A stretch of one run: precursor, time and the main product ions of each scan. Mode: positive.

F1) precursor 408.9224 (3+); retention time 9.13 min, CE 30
89.060 100
133.086 77
177.112 42
102.068 24
221.138 20
199.125 18
87.044 17
155.099 13
124.081 12
352.223 8
146.094 7
164.105 6
243.152 6
283.174 5
131.070 5
134.090 4
90.063 4
334.214 4
98.060 4
102.569 4
249.159 3
97.425 3
175.097 3
199.627 3
221.641 3
547.333 3
503.306 3
239.150 3

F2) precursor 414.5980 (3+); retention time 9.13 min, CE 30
89.060 100
133.086 87
177.112 46
221.139 26
199.125 21
102.068 19
87.044 19
155.099 13
124.081 10
243.152 10
146.094 7
283.175 6
221.640 6
134.089 6
265.165 5
199.626 5
164.105 5
131.070 4
503.304 4
547.333 4
239.149 4
168.107 4
591.359 4
251.665 4
97.422 3
175.096 3
117.091 3
90.063 3

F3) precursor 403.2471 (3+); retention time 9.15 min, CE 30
89.060 100
133.086 83
177.112 46
102.068 30
124.081 17
87.044 17
155.099 13
221.139 12
199.126 11
164.104 9
146.094 8
283.176 6
134.089 5
111.073 4
131.070 4
168.107 4
90.063 3
239.150 3
153.599 3
102.569 3
175.613 3
327.202 3
265.164 3
97.421 3
199.627 3
177.614 3
155.601 3
130.086 3

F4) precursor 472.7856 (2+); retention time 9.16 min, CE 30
73.029 100
89.060 84
133.086 49
177.112 23
87.044 17
221.139 13
80.055 9
101.060 7
243.152 7
67.806 7
199.126 7
205.107 6
102.068 6
450.274 5
97.424 5
265.165 4
73.065 4
155.099 4
131.070 4
117.055 4
124.081 4
103.039 3
243.652 3
229.653 3
117.091 3
90.063 3
283.176 3
130.086 2

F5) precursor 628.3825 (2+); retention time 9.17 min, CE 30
89.060 100
103.039 79
133.086 75
87.044 51
628.384 35
177.112 26
610.865 22
147.065 15
221.139 13
611.365 11
619.871 11
191.091 10
102.068 9
229.652 9
131.071 8
251.665 8
620.371 8
199.125 7
175.096 7
124.081 7
273.678 7
207.639 6
117.091 5
258.655 5
97.423 5
109.057 5
243.152 5
235.118 5

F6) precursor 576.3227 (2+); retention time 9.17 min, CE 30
103.039 100
89.060 71
133.086 50
87.044 46
177.112 17
147.065 17
131.071 11
576.323 8
567.808 8
103.075 8
191.092 8
221.138 6
161.045 6
97.423 6
109.058 5
102.068 5
235.118 5
134.089 4
90.064 4
117.092 4
175.097 4
279.145 4
80.055 4
228.129 4
163.097 4
559.302 4
104.043 4
249.098 3

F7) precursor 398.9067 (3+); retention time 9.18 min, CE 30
89.060 100
133.086 76
103.039 49
87.044 42
177.112 36
102.068 18
221.139 15
199.126 10
101.060 10
129.055 10
147.065 9
131.070 9
124.080 8
126.022 7
103.075 7
155.099 7
255.195 6
243.152 6
177.091 6
175.097 5
111.044 5
134.090 5
146.094 5
191.091 4
283.175 4
184.102 4
235.118 4
109.058 4

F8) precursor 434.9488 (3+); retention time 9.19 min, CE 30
133.086 100
177.112 43
221.139 26
102.067 20
199.125 15
243.152 14
124.081 12
155.099 12
103.039 10
131.070 9
423.597 8
423.931 7
229.652 7
97.424 6
265.164 6
207.639 5
591.358 5
146.094 5
175.096 4
251.665 4
547.336 4
134.089 4
111.073 4
221.641 4
178.116 4
283.175 4
243.653 3
90.063 3

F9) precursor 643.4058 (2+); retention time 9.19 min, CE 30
89.060 100
133.086 79
177.112 31
634.893 28
643.406 24
221.139 15
635.394 11
229.652 10
102.068 9
251.665 8
273.678 8
612.881 7
124.081 7
131.070 6
207.639 6
117.091 6
243.152 6
155.099 5
265.165 5
199.125 5
613.379 5
283.175 4
295.690 4
175.097 4
626.380 4
113.060 3
1004.617 3
960.594 3

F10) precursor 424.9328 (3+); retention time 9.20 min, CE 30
89.060 100
133.086 84
103.039 53
177.112 38
221.139 23
407.579 18
131.070 16
102.068 16
147.065 12
175.097 12
407.911 12
199.125 11
243.152 9
109.057 9
155.099 7
129.055 7
229.652 7
221.640 7
124.081 6
134.090 6
117.091 5
90.063 5
103.075 5
191.092 5
146.094 4
251.666 4
413.583 4
97.421 4

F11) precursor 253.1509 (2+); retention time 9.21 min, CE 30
88.039 100
85.029 52
69.070 32
171.120 28
418.262 28
162.112 20
55.055 17
87.026 16
60.081 14
274.165 13
136.578 12
155.604 11
83.086 11
166.580 11
86.990 10
302.196 10
316.212 10
208.627 10
384.274 8
162.612 8
105.001 8
58.996 8
98.984 7
157.575 7
419.265 7
95.086 6
70.029 6
144.102 6

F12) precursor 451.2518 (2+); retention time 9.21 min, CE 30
89.060 100
73.029 98
133.086 62
87.044 40
103.039 34
177.112 23
67.778 14
80.055 12
102.067 11
221.138 9
90.063 9
180.102 8
131.070 7
199.125 7
97.423 6
117.055 6
124.081 6
178.115 5
304.173 5
74.032 5
134.089 5
155.099 5
420.226 4
175.060 4
175.097 4
181.105 4
303.171 4
147.065 3

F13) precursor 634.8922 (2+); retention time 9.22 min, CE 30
89.060 100
133.086 75
177.112 30
221.139 18
103.039 9
199.125 9
243.151 8
229.652 8
102.068 8
131.070 7
251.665 6
207.639 6
117.091 6
124.081 5
175.097 4
265.165 4
283.175 4
134.089 3
90.063 3
1004.617 3
155.099 3
916.568 3
626.881 3
327.203 3
634.897 3
113.060 3
1048.634 2
219.087 2

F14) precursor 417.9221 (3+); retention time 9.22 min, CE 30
89.060 100
133.086 91
294.136 43
177.112 39
102.068 25
124.081 19
171.120 17
87.044 17
155.099 13
221.138 11
199.125 10
146.094 7
164.104 6
283.175 6
97.423 5
131.070 5
87.027 4
90.063 4
134.089 4
239.148 4
130.086 4
175.097 3
168.107 3
153.599 3
295.142 3
199.627 3
111.073 3
133.587 2

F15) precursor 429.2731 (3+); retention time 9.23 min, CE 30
89.060 100
133.086 89
177.112 47
221.139 25
199.125 21
102.068 20
155.099 14
124.081 14
243.152 12
131.070 6
265.165 6
103.039 6
283.175 5
164.104 5
146.094 5
134.089 5
229.651 5
221.641 5
199.627 5
90.063 4
309.191 3
117.091 3
547.333 3
239.149 3
178.115 3
251.664 3
327.201 3
168.107 3

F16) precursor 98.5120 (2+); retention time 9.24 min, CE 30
81.070 100
68.031 34
79.055 30
57.935 21
72.938 20
113.963 16
87.004 16
71.050 15
68.027 14
131.975 11
98.512 9
55.055 9
70.066 9
58.234 8
90.948 8
116.956 8
83.091 7
75.148 7
82.168 7
56.943 7
180.824 7
67.440 6
86.197 6
53.039 6

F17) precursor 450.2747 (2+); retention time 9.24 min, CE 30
89.060 100
133.086 63
73.029 49
177.112 28
87.044 23
80.055 16
199.125 14
103.039 13
221.138 12
102.068 10
155.099 10
303.171 7
124.081 7
180.101 7
131.070 5
90.063 5
97.425 5
134.089 5
73.065 5
243.152 4
164.105 4
146.094 4
221.640 3
107.070 3
175.096 3
199.627 3
177.614 3
212.074 2

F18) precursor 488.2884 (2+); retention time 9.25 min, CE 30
73.029 100
89.060 75
133.086 44
103.039 38
87.044 37
103.075 18
67.772 13
470.771 13
177.112 13
488.289 11
221.139 7
471.270 7
147.102 7
147.066 6
80.055 6
131.070 6
205.107 6
465.779 6
117.091 6
199.126 5
102.068 5
191.092 5
457.270 5
265.663 4
229.651 4
73.065 4
109.057 4
456.775 4

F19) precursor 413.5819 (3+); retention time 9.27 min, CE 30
89.060 100
133.086 79
103.039 46
177.112 41
87.044 41
102.068 22
221.139 18
397.281 14
124.081 14
117.091 13
199.125 13
131.071 10
155.099 10
175.133 7
129.055 6
147.065 6
175.096 6
103.075 6
283.176 6
109.057 5
228.128 5
146.094 5
235.117 5
90.063 5
221.640 4
243.151 4
97.423 4
206.115 4

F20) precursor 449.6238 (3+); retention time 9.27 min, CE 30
133.086 100
177.112 51
221.139 31
199.125 19
155.099 18
102.068 18
243.151 16
124.081 14
103.039 10
229.652 9
438.275 8
146.094 8
265.165 7
131.070 6
251.663 6
134.089 6
283.174 6
221.640 6
438.608 5
207.639 5
117.091 5
591.362 5
547.333 5
273.678 5
303.170 5
180.102 4
97.427 4
164.104 4

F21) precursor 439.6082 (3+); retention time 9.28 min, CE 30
133.086 100
103.039 66
177.112 44
221.139 25
131.070 19
102.068 13
147.066 13
422.254 11
175.096 11
199.126 10
243.151 10
155.099 9
129.055 8
124.081 8
109.057 8
422.588 8
117.091 8
229.652 8
153.083 8
265.165 7
360.274 7
207.639 7
134.089 7
97.421 6
191.092 6
103.075 6
283.175 5
236.641 5

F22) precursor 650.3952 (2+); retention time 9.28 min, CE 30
103.039 100
133.086 95
650.396 56
177.112 33
632.878 26
641.883 17
131.070 16
221.139 16
147.065 15
633.377 14
229.652 11
191.091 10
251.665 10
642.385 9
117.091 8
102.068 8
273.677 8
243.151 7
207.639 7
258.654 7
175.096 6
103.075 6
199.125 6
235.118 6
619.868 5
280.667 5
155.099 5
129.055 5

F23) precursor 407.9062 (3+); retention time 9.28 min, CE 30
89.060 100
133.086 72
177.112 41
103.039 40
87.044 40
102.068 30
155.099 13
221.138 12
124.081 11
199.126 11
131.070 11
146.094 9
352.222 8
103.075 7
164.105 6
97.426 5
283.176 5
175.097 5
90.063 5
124.583 4
190.121 4
147.066 4
109.057 3
129.055 3
239.148 3
168.107 3
334.212 3
415.256 3

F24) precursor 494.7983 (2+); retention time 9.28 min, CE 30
73.029 100
89.060 86
133.086 51
177.112 21
87.044 14
221.138 12
102.067 9
80.055 8
199.125 6
205.107 6
243.152 5
73.065 4
155.099 4
124.081 4
90.063 4
117.055 3
146.094 3
131.070 3
472.286 3
229.651 3
283.175 3
117.091 3
175.096 3
74.032 2
134.089 2
265.165 2
103.039 2
243.652 2

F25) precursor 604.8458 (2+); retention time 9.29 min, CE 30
103.039 100
89.060 77
133.086 54
87.044 46
177.112 19
131.070 12
147.065 12
191.092 8
103.075 8
221.139 7
235.118 6
236.642 5
117.091 5
175.097 5
199.126 4
155.099 4
102.068 4
129.055 4
97.422 4
258.654 3
104.042 3
323.171 3
109.058 3
279.143 3
163.097 3
207.123 3
113.060 3
367.196 3

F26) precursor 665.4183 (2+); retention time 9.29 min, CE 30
133.086 100
665.420 39
177.112 36
656.906 34
221.139 15
657.407 14
102.067 14
251.665 12
229.652 11
273.678 10
199.125 8
131.070 8
117.091 7
124.081 7
243.152 6
134.089 5
295.691 5
155.099 5
1004.626 4
283.175 4
207.639 4
113.060 4
648.396 4
657.911 4
960.601 4
146.094 4
175.097 4
103.039 4

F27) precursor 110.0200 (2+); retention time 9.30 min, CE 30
68.046 100
97.425 67
53.637 21
220.529 19
208.202 18
62.274 18
77.028 18
95.635 17
93.760 17
173.521 17
145.677 17
83.711 17

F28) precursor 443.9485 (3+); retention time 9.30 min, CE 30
133.086 100
177.112 52
221.138 28
102.068 22
199.125 21
124.081 14
243.152 13
155.099 12
265.165 9
131.070 7
146.094 7
283.175 6
134.089 6
103.039 5
221.640 5
229.651 5
591.363 5
207.638 4
243.651 4
178.115 4
175.097 4
199.627 4
164.104 4
251.665 3
117.091 3
503.308 3
547.331 3
635.382 3

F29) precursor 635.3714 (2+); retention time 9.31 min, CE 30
89.060 100
133.086 79
103.039 76
635.374 32
177.112 27
617.854 14
147.065 14
131.070 13
221.139 12
191.091 9
229.652 8
626.860 8
102.068 8
618.355 7
199.125 7
258.655 6
117.091 6
175.096 5
251.664 5
243.151 5
124.080 5
207.639 5
235.118 5
236.642 4
103.075 4
113.060 4
134.089 4
129.054 4

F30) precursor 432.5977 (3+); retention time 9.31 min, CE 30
133.086 100
177.112 55
102.068 30
124.081 19
155.099 18
221.139 17
199.125 16
146.094 10
283.176 8
164.104 7
131.070 5
327.199 5
168.107 4
117.091 4
102.569 4
239.149 4
199.627 4
103.039 4
90.063 4
177.614 3
134.089 3
243.153 3
265.166 3
175.097 3
175.613 3
111.073 3
221.641 3
190.120 3

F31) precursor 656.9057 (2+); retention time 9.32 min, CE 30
133.086 100
177.112 42
221.138 23
229.652 15
199.125 14
243.151 11
102.067 10
251.665 10
103.039 10
207.639 8
117.091 8
124.081 8
131.070 7
175.096 6
283.175 5
155.099 5
273.678 4
656.903 4
265.165 4
960.598 4
1092.671 4
1004.617 4
134.089 4
327.201 3
353.217 3
113.060 3
916.562 3
146.094 3

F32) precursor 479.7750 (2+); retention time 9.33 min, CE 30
73.029 100
89.060 81
133.086 45
103.039 31
87.044 26
177.112 18
221.138 10
67.805 8
131.070 7
80.055 6
199.125 6
175.060 5
73.065 5
243.151 4
103.075 4
97.425 4
206.081 4
205.107 4
102.068 3
147.065 3
124.081 3
457.266 3
265.164 3
117.055 3
117.091 3
782.445 2
90.063 2
175.097 2

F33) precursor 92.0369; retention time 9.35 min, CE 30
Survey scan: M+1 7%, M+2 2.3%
52.019 100
89.002 90
59.852 37
66.734 35
68.442 32
54.192 32

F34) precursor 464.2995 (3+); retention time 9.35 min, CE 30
133.086 100
177.112 49
221.139 33
102.068 21
199.125 17
243.152 13
103.039 12
155.099 11
124.081 11
131.071 10
438.273 8
452.947 8
265.165 7
229.652 7
438.608 7
134.089 7
251.666 7
207.639 5
146.094 5
117.091 5
243.653 5
453.284 5
177.614 5
221.641 5
283.175 4
696.438 4
591.363 4
353.217 4

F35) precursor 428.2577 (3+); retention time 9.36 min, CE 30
89.060 100
133.086 79
103.039 48
177.112 39
221.139 22
199.125 18
102.068 18
124.081 16
155.099 12
131.070 12
146.094 7
129.054 6
109.057 6
175.097 6
147.065 6
206.114 5
243.151 5
283.176 5
103.075 5
164.104 5
97.425 5
265.164 5
191.091 5
184.101 4
235.118 4
117.091 4
304.118 4
134.089 4

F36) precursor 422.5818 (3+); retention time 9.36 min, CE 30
89.060 100
133.086 78
103.039 44
177.112 41
102.068 29
124.081 17
155.099 15
221.139 14
199.125 14
131.070 12
146.094 8
129.054 7
103.075 6
168.106 6
283.176 6
109.057 6
175.096 5
147.065 5
134.089 5
153.084 4
164.104 4
90.063 4
243.151 4
206.115 3
97.426 3
111.073 3
235.118 3
178.116 3

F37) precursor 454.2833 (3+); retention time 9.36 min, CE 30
133.086 100
103.039 62
177.112 48
221.138 27
102.067 18
131.070 16
437.261 13
199.125 13
436.930 13
147.065 12
124.081 12
175.096 11
155.100 9
243.152 9
129.055 9
146.094 9
109.057 8
134.089 8
207.639 7
442.937 6
251.665 6
191.091 5
103.075 5
168.107 5
229.652 5
437.598 5
153.083 5
219.122 5

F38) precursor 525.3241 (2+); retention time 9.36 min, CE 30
73.029 100
89.060 89
133.086 55
177.112 20
502.815 16
87.044 15
221.139 12
516.810 8
80.055 7
494.302 7
199.126 7
205.107 7
102.067 7
229.651 6
503.318 6
251.665 6
124.081 5
243.152 5
273.678 5
131.070 5
73.065 4
117.091 4
90.063 4
517.313 4
243.651 4
265.164 3
287.676 3
494.805 3

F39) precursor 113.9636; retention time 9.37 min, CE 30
67.913 100
97.425 59
59.187 15
78.354 15
96.878 15
92.674 13
62.962 13

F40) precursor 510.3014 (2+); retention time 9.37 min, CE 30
73.029 100
89.060 63
103.039 40
133.086 37
87.044 37
177.112 15
510.304 12
103.075 11
492.782 8
147.065 8
131.070 8
205.108 6
493.285 6
80.055 6
265.663 5
221.138 5
487.790 5
109.057 4
97.425 4
191.091 4
243.650 4
117.091 4
129.055 4
199.125 3
147.102 3
175.096 3
251.666 3
124.081 3

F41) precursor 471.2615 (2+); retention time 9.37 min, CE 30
89.060 100
73.029 81
133.086 57
87.044 52
103.039 39
177.112 30
346.149 29
80.055 14
199.125 12
102.068 10
345.145 10
131.070 10
221.138 8
68.069 8
97.423 8
155.099 8
103.075 7
124.081 5
68.073 5
101.060 4
73.065 4
168.107 4
184.102 3
147.066 3
772.444 3
772.317 3
347.154 3
451.957 3

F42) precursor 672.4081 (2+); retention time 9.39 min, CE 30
103.039 100
133.086 99
672.410 72
177.112 37
654.891 36
147.065 23
655.392 20
663.895 20
131.070 19
221.138 19
251.665 14
191.091 13
664.399 11
175.097 11
229.652 11
102.067 10
117.091 9
129.055 9
243.152 8
273.678 8
124.081 7
199.126 7
109.057 7
655.893 6
265.164 6
236.642 6
235.118 6
295.692 5

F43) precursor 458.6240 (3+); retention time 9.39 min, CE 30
133.086 100
177.112 51
221.139 32
199.125 21
102.068 19
155.099 15
124.081 13
243.152 12
265.165 8
103.039 7
131.070 7
229.652 7
283.175 7
146.094 7
207.639 6
134.089 5
251.665 5
221.641 4
239.150 4
175.097 4
117.091 4
164.104 4
243.654 4
273.677 4
353.218 3
199.627 3
591.361 3
327.202 3

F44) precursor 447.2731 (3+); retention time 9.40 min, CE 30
133.086 100
177.112 56
102.068 32
155.099 20
221.139 19
124.081 19
199.125 19
146.094 9
164.104 8
283.175 8
131.070 7
134.089 6
111.073 5
117.091 5
175.097 5
168.107 4
243.152 4
103.039 4
177.614 4
155.601 4
178.115 4
239.149 3
265.165 3
159.102 3
102.569 3
197.625 3
199.627 3
327.202 2

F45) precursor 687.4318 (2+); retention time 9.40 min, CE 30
133.086 100
687.433 46
678.920 41
177.112 37
679.422 22
221.139 18
229.652 12
251.665 11
102.068 10
243.152 9
131.070 9
124.081 7
199.126 7
117.091 6
155.099 6
273.678 6
207.639 5
175.097 5
1004.624 5
670.408 5
265.165 5
1048.648 4
1092.670 4
283.176 4
134.089 4
295.691 4
113.060 4
679.925 3

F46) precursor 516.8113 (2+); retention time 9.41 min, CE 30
73.029 100
89.060 88
133.086 54
177.112 22
87.044 17
221.139 12
199.125 9
80.055 8
205.107 7
243.151 6
102.068 6
124.081 4
73.065 4
117.091 4
229.652 4
90.063 3
131.070 3
175.097 3
103.039 3
117.055 3
249.133 3
283.174 3
97.422 3
74.032 3
243.650 3
265.165 2
161.081 2
207.639 2

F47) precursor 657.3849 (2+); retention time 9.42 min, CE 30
103.039 100
133.086 62
657.388 48
177.112 23
639.868 18
147.065 16
131.070 12
648.873 12
191.091 10
221.139 10
640.369 8
175.097 6
236.641 6
649.376 6
258.655 6
117.091 6
235.118 6
102.067 6
129.054 5
251.665 5
280.668 5
229.651 5
103.075 4
109.057 4
273.678 4
199.125 4
124.081 4
134.089 4

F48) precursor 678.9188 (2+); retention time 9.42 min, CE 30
133.086 100
177.112 38
221.139 23
229.652 11
199.125 10
251.665 10
243.152 10
102.068 9
131.070 8
207.639 8
117.091 7
103.039 6
155.099 6
124.081 5
273.678 5
175.097 5
283.175 5
134.089 5
327.202 4
265.165 4
678.920 4
113.060 4
1092.677 4
353.218 3
1048.647 3
960.592 3
1136.701 3
1004.619 3

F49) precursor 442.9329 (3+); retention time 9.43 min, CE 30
133.086 100
103.039 60
177.112 52
102.068 28
221.139 25
199.125 16
131.070 14
124.081 14
155.099 13
243.152 10
129.055 8
146.094 8
147.065 6
235.118 6
175.096 6
109.057 6
103.075 6
283.175 5
191.091 5
97.423 5
117.091 5
206.115 5
134.090 4
265.165 4
153.084 4
164.104 4
239.150 4
250.141 4

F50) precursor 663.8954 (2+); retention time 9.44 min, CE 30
133.086 100
103.039 86
177.112 37
221.139 18
131.070 14
147.065 10
117.091 9
229.652 9
235.118 8
102.068 7
251.664 7
199.125 7
191.091 6
175.096 6
243.151 6
258.655 6
207.639 5
124.081 5
155.099 5
236.642 5
265.165 5
283.175 5
103.075 4
129.055 4
134.089 4
113.060 4
273.678 4
280.668 4

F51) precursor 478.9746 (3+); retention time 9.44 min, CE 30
133.086 100
177.112 52
221.139 32
199.125 23
102.067 21
243.152 16
124.081 14
103.039 12
155.099 11
265.164 11
467.624 10
131.070 10
453.284 8
251.665 8
146.094 7
467.959 6
452.946 6
229.652 6
164.105 5
134.089 5
221.640 5
591.362 5
207.639 5
175.097 5
283.176 5
327.203 5
273.677 5
635.386 4

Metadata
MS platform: Thermo Scientific Q Exactive Plus
MassIVE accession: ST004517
